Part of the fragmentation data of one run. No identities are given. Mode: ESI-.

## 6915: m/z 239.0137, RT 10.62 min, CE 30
strong (>30%): 59.0127 179.0554
medium (5-30%): 161.0447
weak (<5%): 108.0115

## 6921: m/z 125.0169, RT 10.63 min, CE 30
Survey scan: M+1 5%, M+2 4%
strong (>30%): 98.0060 125.0169
weak (<5%): 57.9746

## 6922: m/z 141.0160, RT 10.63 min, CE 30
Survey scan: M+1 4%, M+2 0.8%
strong (>30%): 59.0127

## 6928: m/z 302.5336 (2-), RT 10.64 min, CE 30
strong (>30%): 111.0191 282.0383
medium (5-30%): 78.9580 96.9686 158.9246 176.9352 272.9570 341.9781 362.0042 380.0151 563.0679
weak (<5%): 262.0120 494.0472

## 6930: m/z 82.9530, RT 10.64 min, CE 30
strong (>30%): 82.9531
weak (<5%): 66.9581 81.0335

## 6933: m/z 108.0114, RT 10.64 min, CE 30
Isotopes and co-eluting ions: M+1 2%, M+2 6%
strong (>30%): 63.9613
medium (5-30%): 64.9691 108.0115

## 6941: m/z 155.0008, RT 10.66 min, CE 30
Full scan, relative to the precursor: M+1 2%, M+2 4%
strong (>30%): 59.0127

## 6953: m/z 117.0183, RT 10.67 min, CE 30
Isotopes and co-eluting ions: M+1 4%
strong (>30%): 73.0284 117.0183
medium (5-30%): 99.0078 99.9248

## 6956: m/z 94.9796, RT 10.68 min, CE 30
strong (>30%): 76.9691 94.9797

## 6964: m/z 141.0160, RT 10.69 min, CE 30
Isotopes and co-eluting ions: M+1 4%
strong (>30%): 59.0127

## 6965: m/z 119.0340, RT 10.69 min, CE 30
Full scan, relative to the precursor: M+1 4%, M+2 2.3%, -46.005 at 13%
strong (>30%): 59.0127
medium (5-30%): 52.0070

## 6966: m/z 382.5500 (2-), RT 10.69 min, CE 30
strong (>30%): 78.9580 134.0464
medium (5-30%): 96.9686 158.9246 211.0009 272.9571 315.0232 339.0783 346.0555 357.0890 408.0116 419.0448
weak (<5%): 174.9794

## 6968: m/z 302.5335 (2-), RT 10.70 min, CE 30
strong (>30%): 111.0190 282.0384
medium (5-30%): 78.9580 96.9686 158.9247 176.9352 272.9569 341.9781 362.0054 380.0163 563.0679
weak (<5%): 262.0122 264.0283 280.0233

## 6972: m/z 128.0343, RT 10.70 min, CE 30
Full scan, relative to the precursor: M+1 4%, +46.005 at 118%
strong (>30%): 128.0344
weak (<5%): 82.0288 85.0285 110.0431

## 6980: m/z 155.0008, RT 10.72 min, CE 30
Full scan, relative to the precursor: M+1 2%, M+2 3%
strong (>30%): 59.0127

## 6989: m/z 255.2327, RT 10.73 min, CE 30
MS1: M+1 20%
strong (>30%): 255.2329
weak (<5%): 74.0237 211.0920

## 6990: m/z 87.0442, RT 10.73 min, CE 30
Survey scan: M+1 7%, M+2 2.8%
strong (>30%): 87.0441
weak (<5%): 66.8969

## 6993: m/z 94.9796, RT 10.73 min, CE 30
strong (>30%): 76.9690 94.9797

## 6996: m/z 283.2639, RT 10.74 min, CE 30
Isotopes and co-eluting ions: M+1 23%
strong (>30%): 283.2642

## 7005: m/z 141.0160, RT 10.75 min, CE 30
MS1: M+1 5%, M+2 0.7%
strong (>30%): 59.0127

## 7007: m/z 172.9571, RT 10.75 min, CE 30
strong (>30%): 154.9465
medium (5-30%): 172.9571

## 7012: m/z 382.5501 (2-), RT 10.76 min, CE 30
strong (>30%): 78.9580 134.0462
medium (5-30%): 96.9686 158.9245 211.0008 272.9570 315.0229 339.0782 346.0555 357.0888 408.0112 419.0446

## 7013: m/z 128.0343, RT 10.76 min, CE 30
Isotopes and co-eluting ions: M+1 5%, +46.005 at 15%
strong (>30%): 128.0343
weak (<5%): 82.0288 84.0443 88.0202

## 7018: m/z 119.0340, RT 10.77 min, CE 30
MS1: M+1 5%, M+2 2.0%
strong (>30%): 65.9790 85.8822 94.0289 109.9135

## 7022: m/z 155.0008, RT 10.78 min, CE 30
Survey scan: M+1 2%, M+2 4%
strong (>30%): 59.0127

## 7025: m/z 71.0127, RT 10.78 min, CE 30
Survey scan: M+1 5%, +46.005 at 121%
strong (>30%): 71.0127
weak (<5%): 60.9274 60.9498 68.0920

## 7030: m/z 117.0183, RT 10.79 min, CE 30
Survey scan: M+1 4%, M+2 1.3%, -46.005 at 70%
strong (>30%): 73.0284 117.0184
medium (5-30%): 99.0078 99.9248

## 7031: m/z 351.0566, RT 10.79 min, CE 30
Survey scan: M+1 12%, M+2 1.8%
strong (>30%): 175.0241 351.0569
medium (5-30%): 113.0234 115.0027 291.0357
weak (<5%): 71.0127 157.0134 174.0163

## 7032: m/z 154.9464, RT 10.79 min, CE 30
strong (>30%): 59.0127
medium (5-30%): 154.9465

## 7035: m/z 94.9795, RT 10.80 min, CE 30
strong (>30%): 76.9689 94.9796

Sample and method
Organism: Mus musculus
Instrument: Thermo Q Exactive HF-X Orbitrap
Study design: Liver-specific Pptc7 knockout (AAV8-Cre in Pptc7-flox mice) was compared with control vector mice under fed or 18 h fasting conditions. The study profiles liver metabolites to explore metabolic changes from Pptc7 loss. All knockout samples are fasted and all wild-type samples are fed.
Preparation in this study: Liver cryo-homogenized, 30 mg extracted with acetonitrile/methanol/water (4/4/2), dried; HILIC (ZIC-HILIC) LC-MS on Q Exactive HF-X, positive and negative modes.
Method: HILIC negative mode
Genotype: hepatic Pptc7 knockout
Material: Liver
Treatment: fasting 18 h
Extract: acetonitrile/methanol/water 4/4/2
Data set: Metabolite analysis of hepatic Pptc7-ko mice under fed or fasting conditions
